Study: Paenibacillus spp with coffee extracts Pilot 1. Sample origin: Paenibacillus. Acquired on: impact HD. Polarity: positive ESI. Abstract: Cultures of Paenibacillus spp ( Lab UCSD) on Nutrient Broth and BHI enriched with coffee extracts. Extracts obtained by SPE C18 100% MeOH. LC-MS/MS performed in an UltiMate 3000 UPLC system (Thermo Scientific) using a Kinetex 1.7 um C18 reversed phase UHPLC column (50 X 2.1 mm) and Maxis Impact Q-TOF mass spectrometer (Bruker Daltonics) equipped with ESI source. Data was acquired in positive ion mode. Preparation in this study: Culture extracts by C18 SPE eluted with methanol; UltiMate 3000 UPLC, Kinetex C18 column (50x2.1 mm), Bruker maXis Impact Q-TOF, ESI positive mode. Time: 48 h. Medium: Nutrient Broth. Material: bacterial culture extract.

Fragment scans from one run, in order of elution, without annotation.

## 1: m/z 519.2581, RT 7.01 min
**over 60%** 519.2568
**5 to 25%** 104.9626 / 184.8690
**up to 5%** 80.9164 / 90.9447 / 166.9856 / 172.9577 / 185.8685 / 254.9680 / 444.3824 / 516.3489 / 517.2635 / 517.3723 / 517.4445

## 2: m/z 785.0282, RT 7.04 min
**over 60%** 767.7799 / 782.2896 / 782.5392 / 782.7881
**25 to 60%** 767.5276 / 768.0309 / 768.2798 / 782.0383 / 783.0436
**5 to 25%** 768.5296 / 768.7830 / 781.5349 / 781.7801 / 783.2909

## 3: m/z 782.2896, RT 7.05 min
**over 60%** 767.7796 / 768.0308 / 768.2822 / 782.2911
**25 to 60%** 767.5289 / 768.5292 / 778.7844 / 779.0343 / 779.2872 / 779.5361
**5 to 25%** 473.9714 / 768.7830 / 778.5369 / 779.7971

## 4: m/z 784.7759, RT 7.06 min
**over 60%** 767.7789 / 782.2900 / 782.5406 / 782.7908
**25 to 60%** 767.5286 / 768.0295 / 768.2772 / 782.0379 / 783.0407
**5 to 25%** 768.5297 / 768.7791 / 781.1884 / 782.1910 / 783.1877

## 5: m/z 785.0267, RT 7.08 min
**over 60%** 768.0301 / 782.2887 / 782.5403
**25 to 60%** 767.5248 / 767.7806 / 768.2799 / 782.0396 / 782.7907 / 783.0459
**5 to 25%** 768.5303 / 768.7830 / 782.1883 / 783.1830 / 783.2969

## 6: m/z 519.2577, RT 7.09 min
**over 60%** 519.2588
**5 to 25%** 184.8689
**up to 5%** 90.9453 / 104.9626 / 172.9595 / 176.0430 / 301.1959 / 517.3679 / 517.4435

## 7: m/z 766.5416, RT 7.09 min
**over 60%** 685.4371 / 753.5172 / 764.5182
**25 to 60%** 380.2387 / 389.2478 / 438.2840 / 493.3211 / 525.3439 / 554.3680 / 699.9807 / 753.2733 / 753.7666 / 764.1950 / 764.7700

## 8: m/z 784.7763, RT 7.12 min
**over 60%** 767.7805 / 768.0272 / 782.2903 / 782.5388 / 782.7913
**25 to 60%** 767.5275 / 768.2806 / 768.5293 / 781.1885 / 782.0396 / 782.1902 / 783.0434 / 783.1923
**5 to 25%** 768.7788

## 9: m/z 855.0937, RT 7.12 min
**over 60%** 855.0924
**25 to 60%** 851.8327 / 852.0833
**5 to 25%** 587.5453 / 767.5300 / 767.7786 / 768.0339 / 768.5403 / 815.3115 / 815.5546 / 816.0703 / 851.5898 / 852.5884 / 853.4883

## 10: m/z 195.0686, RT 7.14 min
**over 60%** 138.0408
**25 to 60%** 110.0433 / 195.0683
**5 to 25%** 83.0302 / 109.0107 / 123.0181
**up to 5%** 139.0457

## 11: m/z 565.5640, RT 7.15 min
**over 60%** 282.2663 / 310.2998
**5 to 25%** 104.9633 / 176.0423 / 184.8702 / 281.2815 / 283.2684 / 299.2978 / 309.3149 / 311.3032 / 327.3282
**up to 5%** 172.9587 / 186.9763 / 328.3292

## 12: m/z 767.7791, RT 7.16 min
**over 60%** 767.7782
**up to 5%** 102.0986 / 409.2632 / 438.2889 / 467.3033 / 474.3092 / 493.3243 / 583.3853 / 685.4343 / 753.0185 / 753.2715 / 753.5243 / 764.5246 / 765.0137

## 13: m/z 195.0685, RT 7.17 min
**over 60%** 138.0413
**25 to 60%** 110.0423 / 195.0685
**5 to 25%** 83.0278 / 108.0302 / 123.0172

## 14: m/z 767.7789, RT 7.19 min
**over 60%** 767.7778
**up to 5%** 186.1031 / 409.2574 / 467.2985 / 493.3244 / 496.3234 / 670.4527 / 685.4388 / 699.4724 / 753.2621 / 753.5195 / 764.5232 / 764.7703 / 765.2717

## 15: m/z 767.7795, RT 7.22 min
**over 60%** 767.7783
**up to 5%** 102.0994 / 380.2362 / 409.2586 / 438.2787 / 467.3046 / 525.3470 / 612.4109 / 641.4363 / 685.4353 / 753.2719 / 757.5288 / 764.5233 / 765.5207

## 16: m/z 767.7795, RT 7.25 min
**over 60%** 767.7792
**up to 5%** 409.2580 / 435.2805 / 438.2850 / 473.9745 / 525.3470 / 554.3694 / 583.3882 / 612.4161 / 670.9557 / 685.4361 / 753.0179 / 764.5193 / 764.8490

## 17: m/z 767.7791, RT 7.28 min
**over 60%** 767.7788
**5 to 25%** 764.5212
**up to 5%** 102.0986 / 415.9317 / 467.3045 / 496.3271 / 525.3491 / 554.3695 / 641.4321 / 685.4399 / 686.4443 / 753.2679 / 753.5306 / 764.7661

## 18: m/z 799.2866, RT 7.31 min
**over 60%** 767.7779 / 768.0297 / 782.2899 / 782.5396 / 782.7905 / 796.7996 / 797.0508
**25 to 60%** 767.5325 / 768.2861 / 779.0333 / 782.0409 / 783.0414 / 796.5503 / 797.3032

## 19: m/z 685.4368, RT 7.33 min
**over 60%** 685.4362
**up to 5%** 104.9631 / 132.9603 / 172.9608 / 176.0422 / 184.8703 / 186.9773 / 214.9527 / 519.2643 / 520.2535 / 539.4334 / 641.4352 / 683.4707

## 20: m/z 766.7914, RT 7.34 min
**over 60%** 612.4051 / 685.4372 / 753.5135 / 764.5208
**25 to 60%** 102.0990 / 380.2362 / 438.2803 / 455.2989 / 525.3435 / 686.4388 / 753.2679 / 757.5224 / 764.7231 / 765.0207

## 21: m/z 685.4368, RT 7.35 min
**over 60%** 685.4359
**up to 5%** 104.9651 / 184.8672 / 186.9744 / 200.9354 / 214.9498 / 226.8655 / 228.9669 / 240.9534 / 254.9738 / 519.2626 / 520.2606 / 683.4432 / 683.5380

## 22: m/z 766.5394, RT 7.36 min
**over 60%** 685.4395 / 764.5206
**25 to 60%** 102.0993 / 240.9502 / 409.2590 / 438.2817 / 467.3027 / 473.9744 / 583.8965 / 641.4363 / 686.4359 / 753.5165 / 764.7213 / 765.0165

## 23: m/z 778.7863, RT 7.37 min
**over 60%** 767.7820 / 778.7844
**25 to 60%** 767.5273 / 768.0330
**5 to 25%** 409.2633 / 435.2807 / 493.3213 / 532.0217 / 554.3674 / 757.5205 / 768.2886 / 775.5206 / 776.5170 / 777.1157

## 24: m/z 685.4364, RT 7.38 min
**over 60%** 685.4369
**up to 5%** 104.9641 / 172.9572 / 228.9646 / 240.9496 / 268.9865 / 519.2546 / 520.2614 / 663.3372 / 683.3611 / 683.4277 / 683.5382

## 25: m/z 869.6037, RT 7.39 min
**over 60%** 869.6047
**25 to 60%** 768.0255 / 854.5909 / 854.8412 / 855.0932 / 855.3367 / 855.5961 / 866.0998 / 866.3413
**5 to 25%** 830.0646 / 830.3239 / 851.5786 / 865.8431 / 866.5980

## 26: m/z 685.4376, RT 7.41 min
**over 60%** 685.4368
**up to 5%** 104.9622 / 132.9609 / 172.9584 / 176.0424 / 184.8728 / 186.9761 / 214.9515 / 228.9697 / 240.9529 / 282.2626 / 519.2584 / 520.2645 / 683.4305

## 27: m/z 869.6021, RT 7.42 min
**over 60%** 855.0934 / 869.6036
**25 to 60%** 782.3000 / 852.0790 / 854.5900 / 854.8483 / 855.3425 / 855.5937 / 865.8512 / 866.3394
**5 to 25%** 767.7837 / 768.0266 / 768.2800 / 866.0936

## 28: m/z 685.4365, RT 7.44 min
**over 60%** 685.4361
**up to 5%** 104.9633 / 172.9599 / 186.9764 / 214.9515 / 266.8805 / 519.2569 / 520.2544 / 683.4175

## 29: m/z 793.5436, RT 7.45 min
**over 60%** 793.5467
**25 to 60%** 587.5462 / 778.5362 / 779.0392 / 779.2817 / 779.5269 / 782.0401 / 782.2936 / 782.5310 / 790.2894 / 790.5463 / 790.7868
**5 to 25%** 778.7833 / 791.5319

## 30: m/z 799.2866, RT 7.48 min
**over 60%** 767.7761 / 782.0355 / 782.2905 / 782.5377 / 796.7966 / 797.0490 / 797.3035
**25 to 60%** 767.5320 / 768.0275 / 778.7861 / 782.7924 / 783.0427 / 796.5511 / 797.5521

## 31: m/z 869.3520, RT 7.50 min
**over 60%** 869.3529
**25 to 60%** 767.7800 / 854.5940 / 854.8452 / 855.0924 / 855.3439 / 855.5914 / 866.0989 / 866.3591 / 866.5983
**5 to 25%** 826.3256 / 851.8351 / 865.8510 / 866.8499

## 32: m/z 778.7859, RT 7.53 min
**over 60%** 767.5270 / 767.7811 / 778.7823
**25 to 60%** 768.0275 / 768.2859
**5 to 25%** 473.9705 / 512.6791 / 525.3450 / 554.3694 / 554.8687 / 757.5236 / 758.0198 / 776.9153 / 777.1228

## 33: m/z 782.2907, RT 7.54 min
**over 60%** 767.7775 / 768.0289 / 782.2877
**25 to 60%** 767.5272 / 768.2819 / 768.5356 / 778.7880 / 779.0364
**5 to 25%** 768.7810 / 778.5350 / 779.2868 / 779.5316 / 779.7767 / 780.0340

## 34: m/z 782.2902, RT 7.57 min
**over 60%** 767.7808 / 768.0306 / 782.2906
**25 to 60%** 767.5300 / 768.2798 / 768.5320 / 778.7844 / 779.0359 / 779.2844
**5 to 25%** 768.7845 / 778.5374 / 779.5352 / 779.7852
**up to 5%** 779.9283

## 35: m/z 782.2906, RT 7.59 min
**over 60%** 767.7775 / 768.0304 / 782.2911
**25 to 60%** 767.5255 / 768.2795 / 768.5295 / 778.7855 / 779.0336
**5 to 25%** 768.7852 / 778.5350 / 779.2867 / 779.5356 / 779.7835
**up to 5%** 780.0356

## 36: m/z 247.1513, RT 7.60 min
**over 60%** 124.0607
**25 to 60%** 148.0632
**5 to 25%** 165.0903
**up to 5%** 125.0631 / 189.0918

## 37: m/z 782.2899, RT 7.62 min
**over 60%** 767.7806 / 768.0262 / 782.2902
**25 to 60%** 767.5270 / 768.2807 / 778.7845 / 779.0351
**5 to 25%** 768.5312 / 768.7761 / 778.5322 / 779.2869 / 779.5389 / 779.7820
**up to 5%** 647.3644

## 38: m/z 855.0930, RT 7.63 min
**over 60%** 855.0934
**25 to 60%** 851.8309 / 852.0870
**5 to 25%** 767.5134 / 767.7762 / 768.0287 / 797.0508 / 815.3026 / 815.5545 / 840.5767 / 851.5743 / 851.9691 / 852.3357 / 852.5807

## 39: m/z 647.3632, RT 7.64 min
**over 60%** 647.3638
**up to 5%** 104.9641 / 132.9602 / 172.9583 / 175.0138 / 186.9755 / 214.9482 / 240.9490 / 254.9721 / 345.2359 / 608.4188 / 645.3440

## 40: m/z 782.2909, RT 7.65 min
**over 60%** 767.7796 / 768.0292 / 782.2908
**25 to 60%** 767.5280 / 768.2814 / 779.0341
**5 to 25%** 647.3638 / 768.5292 / 768.7812 / 778.5332 / 778.7859 / 779.2867 / 779.5337 / 779.7832

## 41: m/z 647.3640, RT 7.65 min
**over 60%** 647.3640
**up to 5%** 172.9578 / 173.9687 / 175.0108 / 176.9964 / 184.8689 / 214.9504 / 225.0376 / 228.9664 / 240.9517 / 268.9836 / 608.4252 / 609.4234 / 645.5070

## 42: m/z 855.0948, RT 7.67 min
**over 60%** 855.0925
**25 to 60%** 851.8338 / 852.0846 / 852.3322
**5 to 25%** 767.7708 / 768.0230 / 768.2820 / 815.0561 / 815.3140 / 815.5552 / 815.8104 / 851.5770 / 852.5906 / 853.0853

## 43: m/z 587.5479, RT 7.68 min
**over 60%** 587.5469
**5 to 25%** 519.2595 / 520.2614
**up to 5%** 90.9475 / 104.9654 / 123.0141 / 176.0458 / 186.9755 / 240.9506 / 252.8603 / 254.9693 / 521.2684 / 585.4499 / 585.5272

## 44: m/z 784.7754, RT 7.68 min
**over 60%** 767.7786 / 782.0398 / 782.2893 / 782.5389 / 782.7906
**25 to 60%** 767.5257 / 768.0294 / 768.2790 / 783.0427
**5 to 25%** 647.3623 / 768.5300 / 768.7839 / 781.5409
**up to 5%** 769.0391

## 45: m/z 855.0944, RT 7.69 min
**over 60%** 855.0903
**25 to 60%** 851.8359 / 852.0834 / 852.3342
**5 to 25%** 767.5328 / 767.7795 / 768.0244 / 808.0577 / 815.8115 / 841.0776 / 841.3224 / 851.5836 / 852.5767 / 852.8250

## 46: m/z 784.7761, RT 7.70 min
**over 60%** 767.7785 / 768.0289 / 782.0377 / 782.2895 / 782.5396
**25 to 60%** 767.5284 / 768.2779 / 782.7895 / 783.0419
**5 to 25%** 768.5278 / 768.7787 / 781.5358
**up to 5%** 781.7371 / 781.7822

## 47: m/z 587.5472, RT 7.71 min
**over 60%** 587.5466
**5 to 25%** 519.2576 / 520.2625
**up to 5%** 64.9423 / 104.9638 / 172.9592 / 176.0464 / 186.9755 / 214.9527 / 240.9513 / 247.0396 / 254.9679 / 585.4431 / 585.5372

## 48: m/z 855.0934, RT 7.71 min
**over 60%** 855.0933
**25 to 60%** 851.8333 / 852.0886
**5 to 25%** 767.7816 / 768.2800 / 782.5378 / 796.7996 / 815.3052 / 815.5645 / 840.8267 / 841.0750 / 851.5746 / 852.3364 / 852.5875

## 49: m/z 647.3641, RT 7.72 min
**over 60%** 647.3634
**5 to 25%** 90.9457 / 172.9575 / 175.0150 / 186.9749 / 214.9501 / 268.9822 / 608.4189 / 609.4192 / 645.5046
**up to 5%** 104.9645 / 176.0492 / 176.9922 / 254.9674

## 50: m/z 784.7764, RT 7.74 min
**over 60%** 767.7783 / 782.2882 / 782.5399 / 782.7919
**25 to 60%** 767.5272 / 768.0295 / 768.2799 / 782.0375 / 783.0406
**5 to 25%** 768.5323 / 768.7781 / 781.5361 / 781.7767
**up to 5%** 782.1529

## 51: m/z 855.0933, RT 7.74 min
**over 60%** 855.0944
**25 to 60%** 851.8312 / 852.0859 / 852.3302
**5 to 25%** 767.5262 / 767.7789 / 768.0311 / 815.0507 / 815.3117 / 815.5547 / 840.5724 / 841.0812 / 851.5807 / 852.5850

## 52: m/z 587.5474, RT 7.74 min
**over 60%** 587.5479
**25 to 60%** 519.2559
**5 to 25%** 104.9640 / 520.2609
**up to 5%** 90.9487 / 132.9617 / 172.9573 / 176.0492 / 186.9742 / 240.9534 / 268.9839 / 521.2681 / 585.4446 / 585.5176

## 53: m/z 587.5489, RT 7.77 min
**over 60%** 587.5482
**25 to 60%** 519.2599
**5 to 25%** 520.2601
**up to 5%** 90.9461 / 104.9640 / 172.9599 / 184.8693 / 186.9772 / 254.9712 / 418.2462 / 474.3059 / 521.2697 / 585.4431 / 585.5385

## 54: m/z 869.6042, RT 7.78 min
**over 60%** 855.0899 / 869.6076
**25 to 60%** 767.7834 / 768.0253 / 854.5920 / 854.8446 / 855.3455 / 855.5941 / 866.3459
**5 to 25%** 782.5361 / 855.8401 / 866.0945 / 866.6031 / 866.8422

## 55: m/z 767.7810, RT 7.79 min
**over 60%** 767.7803
**up to 5%** 380.2333 / 409.2593 / 438.2819 / 467.3054 / 473.9779 / 525.3528 / 554.3694 / 583.3918 / 641.9348 / 670.4577 / 685.4336 / 686.4417 / 764.5165

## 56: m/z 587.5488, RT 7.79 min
**over 60%** 587.5475
**5 to 25%** 519.2582 / 520.2596
**up to 5%** 104.9638 / 134.9767 / 172.9595 / 175.0167 / 176.0457 / 184.8710 / 209.9282 / 474.3124 / 521.2753 / 585.4456 / 585.5334

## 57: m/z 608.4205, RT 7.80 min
**over 60%** 608.4200
**5 to 25%** 90.9446 / 104.9656 / 172.9583 / 186.9765 / 214.9507 / 240.9530 / 254.9691
**up to 5%** 158.9415 / 175.0146 / 176.0496 / 184.8690 / 228.9684 / 385.1535

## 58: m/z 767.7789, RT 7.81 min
**over 60%** 767.7780
**up to 5%** 102.0992 / 438.2838 / 467.3042 / 473.9739 / 496.3241 / 525.3462 / 554.3666 / 554.8690 / 583.3936 / 685.4359 / 686.4343 / 699.4746 / 764.5206

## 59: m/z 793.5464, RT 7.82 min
**over 60%** 793.5482
**25 to 60%** 779.0359 / 782.0374 / 782.2878 / 790.0455
**5 to 25%** 254.9658 / 778.5373 / 778.7966 / 779.7759 / 782.5358 / 790.2859 / 790.5392 / 790.7841 / 791.5422

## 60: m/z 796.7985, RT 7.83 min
**over 60%** 782.0339 / 782.2913 / 782.5388 / 793.2934 / 793.5441 / 793.7930 / 796.7962
**25 to 60%** 767.5284 / 767.7791 / 768.0309 / 778.7886 / 782.7879 / 793.0489 / 794.0527
